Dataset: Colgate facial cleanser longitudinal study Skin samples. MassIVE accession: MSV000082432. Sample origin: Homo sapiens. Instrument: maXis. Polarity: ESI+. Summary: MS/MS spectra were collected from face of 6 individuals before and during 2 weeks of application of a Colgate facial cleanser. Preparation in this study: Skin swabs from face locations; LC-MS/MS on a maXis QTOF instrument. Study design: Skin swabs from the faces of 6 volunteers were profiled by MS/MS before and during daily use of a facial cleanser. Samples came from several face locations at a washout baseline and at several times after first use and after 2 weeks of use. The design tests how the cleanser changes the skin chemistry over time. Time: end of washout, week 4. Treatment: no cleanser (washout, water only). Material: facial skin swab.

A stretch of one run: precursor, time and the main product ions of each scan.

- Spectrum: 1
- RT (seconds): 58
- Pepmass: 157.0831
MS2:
95.9758=11.21
97.0625=8.57
106.9927=34.06
124.9984=12.74
139.0762=10.33
157.0850=100.00

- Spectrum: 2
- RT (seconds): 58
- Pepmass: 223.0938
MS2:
97.9715=3.89
120.0791=15.77
137.0105=20.95
141.9580=6.70
159.9639=19.23
165.0503=19.87
177.1011=13.39
180.9397=6.70
194.1171=8.64
213.0726=8.42
217.0755=5.18
221.0744=11.44
223.0904=100.00

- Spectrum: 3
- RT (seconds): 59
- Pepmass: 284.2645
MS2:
83.0816=17.04
93.0638=22.51
103.0551=19.29
123.0726=15.43
125.1000=16.72
131.0731=17.36
167.0798=21.22
183.1402=26.05
219.1959=14.79
225.1175=14.79
241.0371=16.08
243.2314=100.00
251.2347=24.12
265.2282=24.44

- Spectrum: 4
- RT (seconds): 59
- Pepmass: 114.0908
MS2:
113.0190=6.84
113.0401=14.00
113.0619=11.66
113.9663=23.00
114.0935=100.00

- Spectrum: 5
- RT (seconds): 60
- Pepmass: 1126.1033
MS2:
118.0657=6.82
170.0601=2.15
188.0713=59.67
189.0748=5.05
203.0500=2.62
205.0968=100.00
206.1003=17.81
229.9155=2.38
241.1097=2.43
790.0154=5.47
829.9807=2.15
922.0125=36.04
923.0253=5.38
943.9954=2.71

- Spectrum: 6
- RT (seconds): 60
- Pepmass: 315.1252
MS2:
149.0559=100.00
150.0619=21.11
197.0818=13.15
223.2007=9.78
234.1328=23.24
236.2471=15.30
240.0805=17.13
251.2301=18.04
268.1076=18.04
276.9050=14.67
278.0512=15.60
304.2095=20.48
313.1170=12.23
313.1680=9.17

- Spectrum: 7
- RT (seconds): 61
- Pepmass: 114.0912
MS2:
113.0549=13.12
114.0887=100.00

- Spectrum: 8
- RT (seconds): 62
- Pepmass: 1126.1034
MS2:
143.0745=3.94
159.0873=2.76
188.0711=53.32
189.0769=9.47
190.0795=2.85
205.0975=100.00
206.0954=19.87
217.0693=3.09
565.9744=3.54
678.0021=2.76
922.0367=28.54
922.9590=7.32
923.0059=7.32
923.0612=3.33

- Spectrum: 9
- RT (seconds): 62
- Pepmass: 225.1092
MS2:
95.0890=36.11
97.1083=31.47
112.0663=37.50
137.0567=24.07
182.9840=23.61
207.1379=21.30
219.0257=35.18
225.1062=100.00

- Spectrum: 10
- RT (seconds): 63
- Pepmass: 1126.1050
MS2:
159.0887=2.70
170.0649=2.75
188.0683=61.38
189.0749=4.82
205.0958=100.00
206.0997=17.16
677.9686=3.47
763.8799=3.02
789.9996=3.60
807.9559=3.06
867.9505=2.75
922.0084=29.54
923.0200=7.25
943.9921=3.56

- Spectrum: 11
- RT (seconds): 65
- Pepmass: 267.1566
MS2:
133.1001=44.31
152.0567=62.49
163.1448=79.55
164.9031=59.07
177.0105=52.27
203.1727=65.91
223.0495=56.80
227.2405=73.87
237.2174=100.00
245.1044=67.03
249.0887=47.73
249.1408=45.46
249.2558=32.96
251.2470=95.46

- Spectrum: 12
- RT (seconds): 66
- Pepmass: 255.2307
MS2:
93.0691=27.25
107.0844=30.35
111.0811=30.35
135.1181=30.35
139.1129=61.87
140.0081=27.64
157.1208=49.80
167.1066=23.73
171.1319=39.70
209.1933=27.25
215.1958=35.01
219.2060=40.09
232.0270=25.29
237.2236=100.00

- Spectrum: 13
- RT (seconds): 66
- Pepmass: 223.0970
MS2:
137.9997=61.05
159.9688=46.79
183.1000=41.58
205.1931=32.49
220.0609=100.00

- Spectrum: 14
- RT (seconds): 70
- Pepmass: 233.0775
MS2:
146.0472=63.75
175.0687=100.00
182.9977=31.25
203.9327=67.49
217.1447=68.76
217.1932=58.76
219.1056=82.55

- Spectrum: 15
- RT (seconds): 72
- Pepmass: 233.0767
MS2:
141.0544=100.00
142.0428=79.68
165.0058=52.16
173.0723=66.67
174.0852=85.52
207.0294=89.84
209.0804=69.59
211.9350=60.89
215.2032=79.68
228.0686=23.19
228.2436=31.87

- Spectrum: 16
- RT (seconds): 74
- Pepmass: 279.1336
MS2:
84.9591=10.99
116.0744=64.16
119.0635=19.10
121.0675=15.19
136.0730=47.90
156.0613=8.37
183.1480=8.90
209.1450=9.69
214.1529=11.52
233.1098=14.14
261.1877=9.95
262.1111=13.61
263.2357=16.49
279.1361=100.00

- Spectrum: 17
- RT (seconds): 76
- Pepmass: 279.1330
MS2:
116.0700=35.84
136.0744=37.67
149.0149=8.76
169.0831=11.61
232.1301=11.81
234.1054=8.76
239.0994=9.98
255.0035=12.62
261.1158=14.05
262.1264=9.37
263.0962=19.14
277.1442=18.74
277.2660=9.78
279.1359=100.00

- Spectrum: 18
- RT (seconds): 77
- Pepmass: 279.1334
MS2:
86.0931=11.57
115.0567=8.29
116.0728=22.49
123.1153=9.83
136.0652=10.48
144.1035=13.98
167.0643=10.70
169.1228=17.47
171.1292=15.50
184.0737=11.57
219.0555=11.35
235.1036=13.10
246.0781=14.62
279.1320=100.00

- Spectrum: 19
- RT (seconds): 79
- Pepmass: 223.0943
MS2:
79.0520=100.00
113.9606=33.03
136.0716=66.97
149.0448=56.88
159.9623=55.05
164.0775=56.88
177.9691=10.09
181.1205=63.30
183.0984=68.81
205.0791=39.45
207.0925=40.37
217.0742=55.05

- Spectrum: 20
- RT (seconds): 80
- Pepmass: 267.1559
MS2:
85.0592=16.53
147.1068=18.24
163.1499=21.36
179.1790=15.10
183.0956=16.53
205.0929=19.95
221.1541=16.81
223.1323=18.80
235.9578=16.53
248.0842=19.65
249.1145=21.66
251.1458=18.24
251.2305=14.53
267.1552=100.00

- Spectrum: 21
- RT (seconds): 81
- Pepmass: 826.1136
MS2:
188.0626=40.38
189.0717=33.33
205.0940=81.10
206.1126=29.25
290.0070=21.48
290.9237=21.85
338.0602=30.37
475.9875=20.37
477.9509=19.26
540.0019=17.77
565.3699=18.15
622.0209=100.00
623.0596=24.82
640.1829=23.33

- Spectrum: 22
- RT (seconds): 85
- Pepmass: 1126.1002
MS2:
188.0699=58.89
189.0746=7.71
205.0967=100.00
206.0983=5.94
922.0081=31.42
923.0046=5.43

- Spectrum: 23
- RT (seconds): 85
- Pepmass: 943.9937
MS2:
267.7715=2.17
377.8893=3.25
445.2795=5.29
465.1509=6.98
533.1033=4.57
727.0307=2.89
943.9962=100.00

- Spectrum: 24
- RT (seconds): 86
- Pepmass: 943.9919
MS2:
249.0618=5.80
339.9579=2.81
371.0500=3.35
446.9681=2.63
485.1020=4.17
637.0849=3.63
644.0070=3.63
680.8438=2.63
707.5462=5.71
733.9456=2.90
756.9500=4.62
777.0051=3.63
909.4179=4.17
944.0017=100.00

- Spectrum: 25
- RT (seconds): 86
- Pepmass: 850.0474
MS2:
227.0833=5.56
236.9594=5.48
237.9729=5.48
245.9412=5.98
256.9699=6.06
327.9884=6.06
431.9463=7.64
523.9554=7.06
543.9693=7.22
675.9824=11.12
808.0035=100.00
809.0166=16.19
810.0037=10.71
850.0510=40.75

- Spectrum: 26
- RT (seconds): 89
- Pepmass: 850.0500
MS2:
245.9447=5.82
318.9264=5.65
429.9456=4.15
431.9427=3.61
432.9224=4.90
451.9790=4.31
563.9618=4.15
656.9716=4.15
675.9702=16.70
677.0231=3.82
808.0040=100.00
808.9927=17.82
810.0391=3.56
850.0521=23.85

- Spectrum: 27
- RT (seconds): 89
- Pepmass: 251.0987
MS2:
95.0847=10.74
159.1205=12.63
190.0730=8.06
234.2251=5.53
239.0243=12.32
245.1013=10.90
251.1017=100.00

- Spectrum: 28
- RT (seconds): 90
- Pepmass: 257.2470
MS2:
93.0644=95.04
97.0985=92.49
115.0751=56.27
121.0977=59.99
123.0788=61.27
141.0875=47.52
201.1210=91.25
215.1915=70.02
217.9867=56.27
221.0741=80.01
238.2247=66.26
239.1559=100.00

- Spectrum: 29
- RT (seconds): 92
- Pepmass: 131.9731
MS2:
75.0159=51.79
114.1184=16.96
131.9739=100.00

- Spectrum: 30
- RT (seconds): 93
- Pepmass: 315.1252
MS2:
149.0583=100.00
166.0754=18.12
167.0720=17.40
178.1466=10.63
185.1478=17.40
199.1367=16.43
205.0414=17.40
209.0801=19.32
222.1642=12.56
261.2400=9.91
273.0198=10.14
294.0248=13.05
299.3031=12.56
313.1902=15.22

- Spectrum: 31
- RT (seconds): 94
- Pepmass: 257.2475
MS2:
103.0706=100.00
139.1081=31.75
163.0957=52.39
171.1616=30.97
199.0475=41.29
220.2119=30.16
220.2310=42.07
221.1155=53.18
223.0944=51.61
231.0752=24.61
239.1513=35.73
241.1244=27.00
255.0737=53.18
255.2379=36.52

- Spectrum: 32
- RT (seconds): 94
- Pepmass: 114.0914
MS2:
108.9592=13.38
114.0903=100.00

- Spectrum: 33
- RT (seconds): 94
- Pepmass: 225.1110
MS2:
117.9798=12.65
123.1089=15.64
163.1163=17.24
225.1149=100.00

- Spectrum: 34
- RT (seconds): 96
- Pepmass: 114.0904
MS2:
113.0256=13.05
113.0519=15.69
113.9673=21.36
114.0538=14.93
114.0901=100.00

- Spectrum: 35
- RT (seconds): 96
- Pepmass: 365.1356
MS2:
133.0513=57.28
190.1255=69.48
231.0260=45.11
247.1055=63.40
258.0923=80.47
305.0898=47.54
319.1414=100.00
319.1685=69.48
324.1531=62.15
342.1880=85.34
345.2031=58.53
346.1880=74.35
363.2238=43.88
363.3202=45.11

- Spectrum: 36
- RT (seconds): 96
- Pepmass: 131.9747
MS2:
86.0944=100.00
89.9617=54.97
113.9619=48.65
129.0744=54.97

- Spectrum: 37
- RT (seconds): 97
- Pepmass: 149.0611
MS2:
85.0516=3.84
91.0578=1.99
107.0876=2.13
113.0600=2.82
113.9621=2.17
120.9780=0.97
124.9679=2.59
130.0105=1.62
132.0034=7.77
138.0503=2.22
143.0995=2.31
149.0608=100.00

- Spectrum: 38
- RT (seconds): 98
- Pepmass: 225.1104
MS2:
123.0801=19.81
123.1199=11.52
135.1134=4.15
141.9595=5.53
149.1395=16.13
150.1338=12.67
159.0128=10.60
166.0528=4.15
207.2241=8.98
225.1127=100.00

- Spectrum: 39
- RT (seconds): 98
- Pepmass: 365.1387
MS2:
183.1012=10.64
185.0844=10.24
227.0994=9.84
253.0536=17.27
261.1329=13.66
303.0849=7.63
317.1553=10.44
318.1881=8.44
319.1460=10.04
326.1899=11.44
344.1795=10.24
349.2419=11.04
363.1840=10.44
365.1357=100.00

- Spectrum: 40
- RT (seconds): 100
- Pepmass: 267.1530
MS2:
83.0849=67.45
99.0742=76.72
109.0878=80.21
139.0356=90.68
147.1091=68.59
204.0885=67.45
206.1227=52.32
209.1237=69.74
219.2117=63.96
229.2150=59.27
232.1786=100.00
248.1723=61.61
251.2284=56.98
265.1008=74.43

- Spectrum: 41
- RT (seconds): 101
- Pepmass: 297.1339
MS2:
97.0955=24.58
98.9882=13.81
149.1366=19.53
151.1374=20.87
219.2118=19.19
243.1095=17.85
255.2144=16.50
257.2405=100.00
277.1598=22.22
279.0798=23.57
281.1037=19.19
295.1248=26.93
295.1417=18.86
295.1779=17.18

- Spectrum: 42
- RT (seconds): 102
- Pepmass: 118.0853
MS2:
95.8297=5.45
118.0845=100.00

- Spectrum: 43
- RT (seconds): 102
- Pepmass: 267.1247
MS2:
149.0659=35.70
149.1242=14.98
155.1003=17.62
167.1107=25.55
207.1020=38.34
208.1054=22.04
209.1156=19.83
225.2228=22.04
249.1427=16.30
251.0948=14.54
251.2402=17.62
252.0770=16.30
265.1266=44.07
267.1217=100.00

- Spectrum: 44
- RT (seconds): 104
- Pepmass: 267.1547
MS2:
115.9767=14.53
120.0442=8.11
120.0824=20.75
125.0975=29.44
179.0425=12.65
191.1834=18.68
209.1207=17.18
211.1178=11.70
223.1690=9.63
249.1468=24.90
251.0607=7.55
259.0632=12.26
265.1329=18.30
267.1575=100.00

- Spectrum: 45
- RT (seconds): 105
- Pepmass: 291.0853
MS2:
123.0442=100.00
135.1089=24.11
139.0379=55.03
166.0586=19.87
191.1866=28.00
191.8888=20.19
216.0454=19.21
233.0795=23.13
245.8856=19.54
246.1267=22.16
252.0747=20.52
255.0708=27.69
273.1777=23.13
291.0891=92.82

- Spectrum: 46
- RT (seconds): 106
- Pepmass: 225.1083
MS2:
95.0872=13.89
111.1166=13.65
133.9910=7.45
137.1397=15.88
142.9563=14.39
165.0897=20.59
184.9023=9.18
189.9757=12.41
191.1733=13.15
200.9500=21.58
207.0987=12.41
209.1852=11.91
225.1063=100.00

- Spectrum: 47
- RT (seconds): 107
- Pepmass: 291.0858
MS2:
84.0469=18.46
123.0416=68.65
139.0367=100.00
145.0482=14.04
151.0278=15.77
165.0523=29.03
166.0609=13.66
181.9950=13.84
195.0208=13.07
211.1245=19.62
214.1183=13.66
229.0302=14.23
229.2211=13.07
291.0888=91.75

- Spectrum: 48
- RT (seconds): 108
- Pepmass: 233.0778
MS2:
120.0818=20.45
214.9807=22.13
233.0751=100.00

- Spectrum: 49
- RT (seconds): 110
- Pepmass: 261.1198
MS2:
95.0818=100.00
169.0814=71.23
188.0680=54.80
208.0925=23.29
208.1434=23.29
225.1396=16.44
243.0418=28.77
243.1532=68.53

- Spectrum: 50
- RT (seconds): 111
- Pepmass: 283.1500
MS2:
139.1085=26.61
167.0305=28.56
191.1538=25.61
199.1583=35.96
207.2113=24.63
223.0960=42.36
224.0332=32.03
237.1452=28.08
241.1246=36.94
243.2284=62.06
265.1407=35.47
266.1674=25.61
281.1800=34.47
283.1472=100.00

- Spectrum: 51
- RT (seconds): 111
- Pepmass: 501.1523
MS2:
176.1019=14.90
181.0641=11.31
241.0976=11.82
248.9201=16.20
266.2562=13.88
271.0732=13.37
276.1561=14.90
281.1118=11.82
295.1055=15.94
299.0981=14.90
406.9712=14.90
461.0378=11.57
485.3272=10.80
501.1537=100.00

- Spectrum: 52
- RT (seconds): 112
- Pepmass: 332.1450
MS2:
94.0407=13.50
108.0858=13.09
120.0685=12.48
149.0589=100.00
167.0689=32.71
171.0184=14.72
243.1215=10.84
247.8991=10.84
262.0332=11.45
265.0247=11.04
295.1917=9.81
307.2056=21.47
308.8647=12.48
315.1819=13.29

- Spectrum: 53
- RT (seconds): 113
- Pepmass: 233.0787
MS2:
91.0445=15.78
101.0592=27.64
143.1269=20.73
196.7906=4.61
215.0195=19.08
215.1043=15.78
215.1996=10.86
233.0823=100.00

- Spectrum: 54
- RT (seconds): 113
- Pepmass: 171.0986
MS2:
118.0807=11.41
153.1757=3.70
155.1064=14.15
171.1012=100.00

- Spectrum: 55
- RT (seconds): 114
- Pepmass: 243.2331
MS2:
144.1248=15.71
162.0663=100.00
174.9939=47.14
200.9735=45.72
207.1600=41.43
209.1511=31.41
226.1456=47.14

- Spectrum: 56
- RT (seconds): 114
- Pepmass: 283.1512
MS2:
150.0900=33.33
166.0815=22.57
205.1970=23.27
208.1791=19.79
220.0593=20.48
225.1205=18.41
243.2270=31.93
248.1352=27.78
263.2333=16.66
265.2082=26.05
266.1499=17.71
267.1600=21.88
281.1320=17.02
283.1475=100.00

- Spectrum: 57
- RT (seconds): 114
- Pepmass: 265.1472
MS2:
120.0783=47.29
132.0968=100.00
171.1150=78.38
185.0761=70.28
187.1006=21.62
203.1116=86.48
219.0963=52.71
223.0981=78.38
239.8745=59.47
246.9845=66.24
247.1315=67.57
263.0971=78.38

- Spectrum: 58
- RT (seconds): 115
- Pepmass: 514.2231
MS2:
102.0589=77.88
138.1038=43.21
148.0600=86.77
183.1147=93.21
201.0740=29.30
217.0864=26.44
225.1003=27.49
235.0970=100.00
236.0989=28.22
239.1004=38.21
242.1594=32.86
243.0935=27.15
368.1805=28.56
409.1443=28.93

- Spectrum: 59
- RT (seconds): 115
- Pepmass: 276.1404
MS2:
91.0519=18.76
116.0357=31.93
123.0343=18.48
129.0925=19.04
132.0266=17.37
162.0435=16.81
169.0383=22.69
173.0869=24.08
188.0503=16.53
188.0792=24.65
224.1432=19.32
229.1834=15.41
229.2287=22.13
276.1369=100.00

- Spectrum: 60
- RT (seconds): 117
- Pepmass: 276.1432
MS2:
91.0513=13.57
106.0463=17.24
109.0998=12.01
116.0351=20.10
120.0748=17.49
150.0624=15.41
162.0397=45.17
228.1519=13.32
230.1564=19.58
232.0865=16.19
257.1534=11.75
258.2155=16.19
273.1468=20.89
276.1429=100.00
